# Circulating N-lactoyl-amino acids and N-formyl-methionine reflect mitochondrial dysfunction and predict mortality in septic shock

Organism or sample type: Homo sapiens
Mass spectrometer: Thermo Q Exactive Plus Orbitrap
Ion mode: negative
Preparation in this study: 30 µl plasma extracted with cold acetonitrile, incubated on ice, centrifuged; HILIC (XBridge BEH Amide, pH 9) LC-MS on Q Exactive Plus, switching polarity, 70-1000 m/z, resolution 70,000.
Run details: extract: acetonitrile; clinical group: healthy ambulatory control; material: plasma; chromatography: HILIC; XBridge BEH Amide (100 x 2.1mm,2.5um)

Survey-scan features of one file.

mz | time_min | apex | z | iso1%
935.192 | 6.80 | 1.0e5 | - | -
118.041 | 6.80 | 9.4e4 | - | -
307.078 | 6.82 | 2.9e5 | - | -
665.085 | 6.82 | 1.8e5 | 1 | 26
209.030 | 6.82 | 1.3e5 | - | -
703.032 | 6.82 | 1.2e5 | - | -
146.025 | 6.82 | 8.7e4 | - | -
127.001 | 6.82 | 8.3e4 | - | -
606.159 | 6.82 | 8.0e4 | - | -
90.019 | 6.82 | 7.8e4 | - | -
250.987 | 6.82 | 7.1e4 | - | -
219.015 | 6.82 | 4.7e4 | - | -
235.046 | 6.82 | 3.7e4 | - | -
102.056 | 6.82 | 3.1e4 | - | -
305.063 | 6.84 | 1.3e5 | - | -
272.071 | 6.84 | 1.1e5 | - | -
627.138 | 6.84 | 1.0e5 | - | -
141.011 | 6.84 | 7.4e4 | - | -
336.051 | 6.84 | 6.0e4 | - | -
538.015 | 6.84 | 4.2e4 | - | -
234.081 | 6.84 | 3.6e4 | - | -
171.020 | 6.84 | 3.2e4 | - | -
130.023 | 6.84 | 3.1e4 | - | -
87.009 | 6.86 | 4.9e5 | 1 | 4
294.994 | 6.86 | 3.2e5 | - | -
157.123 | 6.86 | 1.1e5 | - | -
687.067 | 6.86 | 9.6e4 | 1 | 26
725.015 | 6.86 | 6.3e4 | - | -
649.121 | 6.86 | 6.2e4 | - | -
217.016 | 6.86 | 3.3e4 | - | -
352.997 | 6.86 | 3.0e4 | - | -
219.051 | 6.86 | 3.0e4 | - | -
433.015 | 6.88 | 3.4e5 | 1 | 15
449.153 | 6.88 | 3.1e5 | 1 | 24
293.998 | 6.88 | 9.1e4 | - | -
407.090 | 6.88 | 8.5e4 | - | -
709.049 | 6.88 | 5.7e4 | - | -
337.041 | 6.88 | 5.2e4 | - | -
143.035 | 6.88 | 5.2e4 | - | -
541.022 | 6.88 | 4.4e4 | - | -
275.089 | 6.88 | 4.3e4 | - | -
255.060 | 6.88 | 4.1e4 | - | -
335.048 | 6.90 | 4.7e5 | - | -
147.030 | 6.90 | 2.9e5 | - | -
357.029 | 6.90 | 2.6e5 | - | -
191.108 | 6.90 | 2.2e5 | - | -
401.069 | 6.90 | 1.4e5 | - | -
190.930 | 6.90 | 1.2e5 | - | -
280.043 | 6.90 | 1.0e5 | - | -
117.016 | 6.90 | 1.0e5 | - | -
448.990 | 6.90 | 9.7e4 | - | -
137.036 | 6.90 | 8.8e4 | - | -
515.018 | 6.90 | 7.3e4 | - | -
191.006 | 6.90 | 7.2e4 | - | -
118.942 | 6.90 | 6.5e4 | - | -
731.031 | 6.90 | 5.4e4 | - | -
145.014 | 6.90 | 4.9e4 | - | -
98.949 | 6.90 | 4.5e4 | - | -
342.000 | 6.92 | 4.4e5 | - | -
91.030 | 6.92 | 1.9e5 | - | -
221.067 | 6.92 | 1.0e5 | - | -
114.980 | 6.92 | 6.0e4 | - | -
473.008 | 6.92 | 4.6e4 | - | -
233.155 | 6.92 | 3.0e4 | - | -
115.004 | 6.94 | 1.2e5 | - | -
134.018 | 6.94 | 6.7e4 | - | -
129.092 | 6.94 | 5.8e4 | - | -
200.945 | 6.94 | 5.2e4 | - | -
80.012 | 6.94 | 4.8e4 | - | -
341.178 | 6.94 | 4.6e4 | - | -
159.030 | 6.94 | 3.3e4 | - | -
296.038 | 6.96 | 3.9e5 | 1 | 9
87.009 | 6.96 | 3.2e5 | - | -
503.162 | 6.96 | 1.0e5 | - | -
335.158 | 6.96 | 5.2e4 | - | -
563.183 | 6.96 | 4.6e4 | - | -
341.109 | 6.96 | 3.9e4 | - | -
530.992 | 6.96 | 3.5e4 | - | -
293.136 | 6.98 | 1.4e5 | - | -
439.033 | 6.98 | 1.1e5 | - | -
373.003 | 6.98 | 8.8e4 | - | -
299.156 | 6.98 | 7.2e4 | - | -
112.040 | 6.98 | 6.9e4 | - | -
455.007 | 6.98 | 6.1e4 | - | -
521.035 | 6.98 | 5.1e4 | - | -
146.046 | 7.00 | 2.3e5 | - | -
141.012 | 7.00 | 4.9e4 | - | -
177.040 | 7.00 | 4.1e4 | - | -
195.051 | 7.02 | 3.4e5 | - | -
135.030 | 7.02 | 2.8e5 | - | -
253.032 | 7.02 | 4.6e4 | - | -
152.047 | 7.02 | 3.9e4 | - | -
313.172 | 7.05 | 1.4e5 | - | -
138.020 | 7.05 | 4.5e4 | - | -
213.002 | 7.05 | 4.2e4 | - | -
187.109 | 7.05 | 4.0e4 | - | -
120.012 | 7.07 | 3.5e5 | - | -
307.151 | 7.07 | 2.3e5 | 1 | 14
103.004 | 7.07 | 6.3e4 | - | -
74.007 | 7.07 | 4.0e4 | - | -
164.978 | 7.07 | 3.5e4 | - | -
276.973 | 7.07 | 3.2e4 | - | -
260.999 | 7.09 | 3.0e5 | 1 | 7
122.976 | 7.09 | 1.1e5 | - | -
151.985 | 7.09 | 8.3e4 | - | -
343.003 | 7.09 | 6.9e4 | - | -
163.025 | 7.09 | 6.2e4 | - | -
240.016 | 7.09 | 4.1e4 | - | -
140.012 | 7.09 | 3.9e4 | - | -
149.046 | 7.09 | 3.3e4 | - | -
382.994 | 7.09 | 3.1e4 | - | -
119.976 | 7.11 | 1.7e5 | - | -
155.046 | 7.11 | 5.8e4 | - | -
320.062 | 7.11 | 5.8e4 | - | -
82.954 | 7.11 | 5.6e4 | - | -
154.062 | 7.13 | 6.8e5 | - | -
300.991 | 7.13 | 7.8e4 | - | -
131.046 | 7.18 | 6.1e4 | - | -
191.056 | 7.20 | 8.3e4 | - | -
202.120 | 7.20 | 5.4e4 | - | -
155.066 | 7.20 | 5.3e4 | - | -
141.012 | 7.20 | 4.7e4 | - | -
135.045 | 7.20 | 3.3e4 | - | -
145.062 | 7.22 | 3.6e5 | - | -
104.036 | 7.24 | 7.2e4 | - | -
154.062 | 7.26 | 7.4e5 | - | -
183.016 | 7.26 | 9.0e4 | - | -
302.948 | 7.26 | 5.2e4 | - | -
127.051 | 7.26 | 3.6e4 | - | -
116.960 | 7.26 | 3.2e4 | - | -
262.955 | 7.33 | 1.1e5 | - | -
221.053 | 7.33 | 3.8e4 | - | -
246.981 | 7.35 | 3.1e5 | - | -
360.990 | 7.35 | 3.5e4 | - | -
182.032 | 7.37 | 4.4e5 | - | -
223.020 | 7.37 | 1.6e5 | - | -
387.027 | 7.37 | 4.9e4 | - | -
181.010 | 7.42 | 5.8e5 | - | -
166.013 | 7.42 | 4.5e4 | - | -
167.021 | 7.44 | 5.6e5 | 1 | 6
156.991 | 7.44 | 5.4e5 | - | -
100.986 | 7.44 | 2.7e5 | - | -
263.013 | 7.44 | 1.5e5 | 1 | 8
107.046 | 7.44 | 1.0e5 | - | -
116.973 | 7.44 | 7.9e4 | - | -
368.976 | 7.44 | 6.4e4 | - | -
215.033 | 7.44 | 6.1e4 | - | -
165.005 | 7.44 | 3.0e4 | - | -
410.988 | 7.46 | 6.4e4 | - | -
384.951 | 7.46 | 3.3e4 | - | -
426.961 | 7.46 | 3.3e4 | - | -
328.985 | 7.48 | 1.3e5 | - | -
112.015 | 7.48 | 4.1e4 | - | -
143.991 | 7.48 | 3.9e4 | - | -
427.019 | 7.48 | 3.2e4 | - | -
142.996 | 7.50 | 8.1e4 | - | -
139.026 | 7.50 | 6.2e4 | - | -
665.215 | 7.53 | 5.7e4 | - | -
344.959 | 7.55 | 5.8e4 | - | -
182.013 | 7.55 | 3.0e4 | - | -
270.943 | 7.57 | 4.2e4 | - | -
278.987 | 7.57 | 3.6e4 | - | -
204.971 | 7.59 | 1.7e5 | - | -
201.136 | 7.59 | 1.5e5 | 1 | 11
345.015 | 7.59 | 1.0e5 | - | -
220.945 | 7.59 | 9.6e4 | - | -
352.946 | 7.64 | 3.8e4 | - | -
144.976 | 7.66 | 4.4e4 | - | -
286.974 | 7.70 | 1.0e5 | - | -
182.989 | 7.70 | 5.7e4 | - | -
196.984 | 7.72 | 4.9e4 | - | -
141.023 | 7.79 | 3.1e4 | - | -
298.932 | 7.81 | 8.0e4 | - | -
305.023 | 7.86 | 1.3e5 | - | -
200.955 | 7.86 | 4.8e4 | - | -
446.965 | 7.86 | 4.6e4 | - | -
295.005 | 7.86 | 3.4e4 | - | -
282.958 | 7.88 | 2.0e5 | - | -
364.961 | 7.88 | 1.0e5 | - | -
380.935 | 7.90 | 4.9e4 | - | -
118.952 | 7.90 | 4.0e4 | - | -
187.120 | 7.99 | 1.0e5 | - | -
278.001 | 8.03 | 4.6e4 | - | -
213.086 | 8.05 | 1.0e5 | - | -
419.114 | 8.05 | 7.0e4 | - | -
397.048 | 8.05 | 3.3e4 | - | -
255.108 | 8.07 | 6.9e5 | 1 | 9
195.086 | 8.07 | 2.0e5 | 1 | 8
293.064 | 8.07 | 1.6e5 | - | -
277.090 | 8.07 | 1.4e5 | - | -
337.111 | 8.07 | 1.3e5 | 1 | 14
271.082 | 8.07 | 1.1e5 | - | -
305.048 | 8.07 | 1.0e5 | - | -
375.067 | 8.07 | 8.5e4 | - | -
174.102 | 8.07 | 6.1e4 | - | -
359.093 | 8.07 | 5.5e4 | - | -
178.059 | 8.07 | 4.6e4 | - | -
327.176 | 8.07 | 4.6e4 | - | -
451.201 | 8.07 | 4.3e4 | - | -
171.075 | 8.07 | 4.2e4 | - | -
369.198 | 8.09 | 1.3e5 | 1 | 14
156.078 | 8.09 | 5.9e4 | - | -
231.063 | 8.09 | 3.5e4 | - | -
118.051 | 8.11 | 5.6e4 | - | -
258.082 | 8.11 | 4.2e4 | - | -
347.216 | 8.11 | 3.9e4 | - | -
189.125 | 8.14 | 8.6e4 | - | -
341.192 | 8.16 | 1.3e5 | - | -
230.076 | 8.16 | 6.8e4 | - | -
331.182 | 8.16 | 5.4e4 | - | -
197.093 | 8.16 | 3.2e4 | - | -
279.073 | 8.16 | 3.0e4 | - | -
154.062 | 8.18 | 6.1e5 | - | -
319.064 | 8.18 | 5.6e5 | - | -
227.102 | 8.18 | 2.7e5 | - | -
313.186 | 8.18 | 1.4e5 | 1 | 15
325.162 | 8.18 | 8.9e4 | - | -
267.094 | 8.18 | 8.8e4 | - | -
333.079 | 8.18 | 8.7e4 | - | -
313.089 | 8.18 | 7.3e4 | - | -
241.117 | 8.18 | 6.1e4 | - | -
320.063 | 8.18 | 5.7e4 | - | -
229.081 | 8.18 | 5.2e4 | - | -
347.060 | 8.18 | 5.2e4 | - | -
321.060 | 8.18 | 4.3e4 | - | -
327.201 | 8.18 | 4.2e4 | - | -
203.057 | 8.18 | 3.8e4 | - | -
423.195 | 8.18 | 3.8e4 | - | -
331.100 | 8.18 | 3.7e4 | - | -
294.179 | 8.18 | 3.1e4 | - | -
201.027 | 8.18 | 3.0e4 | - | -
185.091 | 8.20 | 1.7e5 | - | -
265.057 | 8.20 | 1.4e5 | - | -
199.106 | 8.20 | 3.5e4 | - | -
115.921 | 8.20 | 3.2e4 | - | -
146.966 | 8.22 | 1.2e5 | - | -
145.092 | 8.22 | 6.8e4 | - | -
105.019 | 8.22 | 4.0e4 | - | -
293.176 | 8.24 | 1.5e5 | - | -
145.041 | 8.24 | 4.9e4 | - | -
299.170 | 8.24 | 4.6e4 | - | -
309.105 | 8.24 | 4.1e4 | - | -
411.043 | 8.26 | 3.2e4 | - | -
191.011 | 8.36 | 3.3e4 | - | -
345.015 | 8.52 | 5.2e4 | - | -
173.130 | 8.56 | 9.9e4 | - | -
191.011 | 8.58 | 5.5e4 | - | -
116.929 | 8.63 | 6.8e5 | - | -
191.011 | 8.71 | 6.5e4 | - | -
78.959 | 8.82 | 4.9e5 | - | -
91.030 | 8.86 | 1.7e5 | - | -
112.012 | 8.86 | 5.8e4 | - | -
191.032 | 8.88 | 3.5e4 | - | -
344.023 | 8.88 | 3.1e4 | - | -
190.931 | 8.91 | 4.8e4 | - | -
590.005 | 8.93 | 3.3e4 | - | -
465.991 | 8.95 | 5.1e4 | - | -
710.979 | 8.97 | 3.6e4 | - | -
343.004 | 8.99 | 7.8e4 | - | -
209.030 | 8.99 | 3.6e4 | - | -
425.998 | 9.01 | 1.7e5 | - | -
463.954 | 9.01 | 1.1e5 | - | -
294.994 | 9.01 | 9.9e4 | - | -
203.068 | 9.01 | 5.0e4 | - | -
344.208 | 9.01 | 3.6e4 | - | -
567.939 | 9.01 | 3.3e4 | - | -
343.973 | 9.04 | 7.7e4 | - | -
508.001 | 9.04 | 7.2e4 | - | -
191.107 | 9.04 | 6.4e4 | - | -
300.005 | 9.06 | 4.1e4 | - | -
174.041 | 9.08 | 7.9e4 | - | -
342.000 | 9.10 | 6.8e5 | - | -
190.036 | 9.10 | 1.6e5 | - | -
461.965 | 9.10 | 6.6e4 | - | -
200.986 | 9.12 | 1.3e5 | - | -
273.891 | 9.12 | 5.7e4 | - | -
688.997 | 9.12 | 4.0e4 | 1 | 38
122.025 | 9.14 | 9.3e4 | - | -
293.998 | 9.14 | 3.3e4 | - | -
543.968 | 9.14 | 3.3e4 | - | -
343.783 | 9.17 | 3.1e4 | - | -
99.009 | 9.27 | 4.9e4 | - | -
190.933 | 9.32 | 4.9e4 | - | -
391.022 | 9.36 | 3.8e4 | - | -
485.936 | 9.38 | 6.1e4 | - | -
583.913 | 9.38 | 3.6e4 | - | -
191.109 | 9.40 | 5.1e4 | - | -
190.932 | 9.69 | 3.2e4 | - | -
122.025 | 10.08 | 8.1e4 | - | -
118.918 | 10.15 | 4.1e4 | - | -
364.961 | 10.30 | 7.5e4 | - | -
380.935 | 10.32 | 4.6e4 | - | -
278.932 | 10.39 | 4.5e4 | - | -
360.935 | 10.39 | 3.2e4 | - | -
344.003 | 10.59 | 3.1e4 | - | -
260.976 | 10.67 | 1.8e5 | - | -
122.025 | 10.67 | 7.9e4 | - | -
247.990 | 10.83 | 5.6e4 | - | -
122.025 | 10.94 | 8.0e4 | - | -
91.030 | 11.00 | 1.3e5 | - | -
122.025 | 11.03 | 8.4e4 | - | -
256.950 | 11.05 | 4.5e4 | - | -
298.932 | 11.14 | 9.0e4 | - | -
105.047 | 11.18 | 4.6e4 | - | -
194.947 | 11.20 | 7.0e4 | - | -
178.973 | 11.22 | 4.7e5 | - | -
106.059 | 11.22 | 3.2e4 | - | -
122.025 | 11.25 | 7.6e4 | - | -
91.030 | 11.34 | 1.4e5 | - | -
191.012 | 11.36 | 4.7e4 | - | -
174.947 | 11.45 | 2.9e5 | - | -
191.012 | 11.45 | 4.7e4 | - | -
122.025 | 11.53 | 8.1e4 | - | -
216.929 | 11.58 | 9.2e4 | - | -
198.918 | 11.64 | 3.1e4 | - | -
191.012 | 11.69 | 5.2e4 | - | -
91.030 | 11.71 | 1.2e5 | - | -
191.107 | 11.71 | 3.6e4 | - | -
246.950 | 11.73 | 4.2e4 | - | -
176.936 | 11.82 | 3.6e4 | - | -
91.030 | 11.86 | 1.2e5 | - | -
191.011 | 11.95 | 5.3e4 | - | -
91.030 | 12.11 | 1.1e5 | - | -
91.030 | 12.22 | 1.1e5 | - | -
191.108 | 12.28 | 3.1e4 | - | -
191.011 | 12.30 | 5.4e4 | - | -
191.013 | 12.75 | 4.1e4 | - | -
91.030 | 12.92 | 1.0e5 | - | -
116.972 | 13.14 | 3.8e4 | - | -
173.958 | 13.38 | 4.4e5 | - | -
234.914 | 13.49 | 6.7e4 | - | -
91.030 | 13.52 | 1.1e5 | - | -
270.889 | 13.56 | 3.7e4 | - | -
91.030 | 13.58 | 1.1e5 | - | -
191.011 | 13.58 | 4.1e4 | - | -
116.972 | 13.58 | 3.3e4 | - | -
351.870 | 13.58 | 3.1e4 | - | -
252.924 | 13.60 | 1.0e5 | - | -
99.926 | 13.65 | 7.6e4 | - | -
172.950 | 13.65 | 3.4e4 | - | -
255.881 | 13.67 | 5.9e4 | - | -
143.916 | 13.69 | 1.6e5 | - | -
273.891 | 13.69 | 1.4e5 | - | -
284.920 | 13.71 | 5.4e4 | - | -
191.013 | 13.71 | 3.3e4 | - | -
91.030 | 13.76 | 1.2e5 | - | -
191.012 | 13.76 | 4.0e4 | - | -
197.903 | 13.78 | 3.0e4 | - | -
274.881 | 13.80 | 6.6e4 | - | -
118.927 | 13.82 | 7.3e4 | - | -
173.958 | 13.87 | 5.0e5 | - | -
272.883 | 13.89 | 7.3e5 | - | -
195.906 | 13.89 | 7.3e5 | - | -
192.911 | 13.89 | 2.3e5 | - | -
428.838 | 13.89 | 3.2e4 | - | -
117.929 | 13.91 | 3.1e5 | - | -
172.951 | 13.91 | 3.9e4 | - | -
91.030 | 13.95 | 1.2e5 | - | -
273.883 | 13.98 | 1.4e5 | - | -
196.910 | 13.98 | 6.0e4 | - | -
196.904 | 14.00 | 1.8e5 | - | -
114.934 | 14.00 | 1.3e5 | - | -
350.861 | 14.00 | 1.2e5 | - | -
232.979 | 14.02 | 6.6e5 | - | -
234.976 | 14.02 | 6.3e4 | - | -
370.869 | 14.04 | 6.1e4 | 1 | 24
226.951 | 14.09 | 3.8e4 | - | -
246.958 | 14.09 | 3.2e4 | - | -
292.946 | 14.11 | 2.0e5 | - | -
90.010 | 14.11 | 1.2e5 | - | -
199.007 | 14.11 | 1.1e5 | - | -
293.176 | 14.13 | 4.0e5 | 1 | 19
248.973 | 14.13 | 1.3e5 | - | -
132.020 | 14.13 | 7.0e4 | - | -
467.141 | 14.13 | 5.8e4 | 1 | 26
293.945 | 14.13 | 4.0e4 | - | -
304.928 | 14.20 | 1.3e5 | - | -
87.020 | 14.20 | 1.2e5 | 1 | 10
114.020 | 14.20 | 1.2e5 | - | -
233.924 | 14.20 | 1.1e5 | - | -
199.171 | 14.20 | 7.0e4 | - | -
222.968 | 14.20 | 5.4e4 | - | -
130.051 | 14.20 | 3.9e4 | - | -
123.902 | 14.20 | 3.0e4 | - | -
265.148 | 14.22 | 1.3e5 | - | -
129.056 | 14.22 | 1.0e5 | - | -
100.004 | 14.22 | 7.0e4 | - | -
325.185 | 14.24 | 1.7e5 | 1 | 21
311.169 | 14.24 | 1.4e5 | - | -
227.202 | 14.24 | 8.2e4 | - | -
241.218 | 14.24 | 6.3e4 | - | -
228.005 | 14.24 | 5.0e4 | - | -
297.153 | 14.24 | 4.9e4 | - | -
271.228 | 14.24 | 3.6e4 | - | -
297.244 | 14.24 | 3.5e4 | - | -
299.259 | 14.24 | 3.3e4 | - | -
220.971 | 14.26 | 1.3e5 | - | -
244.961 | 14.26 | 1.1e5 | - | -
130.041 | 14.26 | 9.3e4 | - | -
120.057 | 14.26 | 8.4e4 | - | -
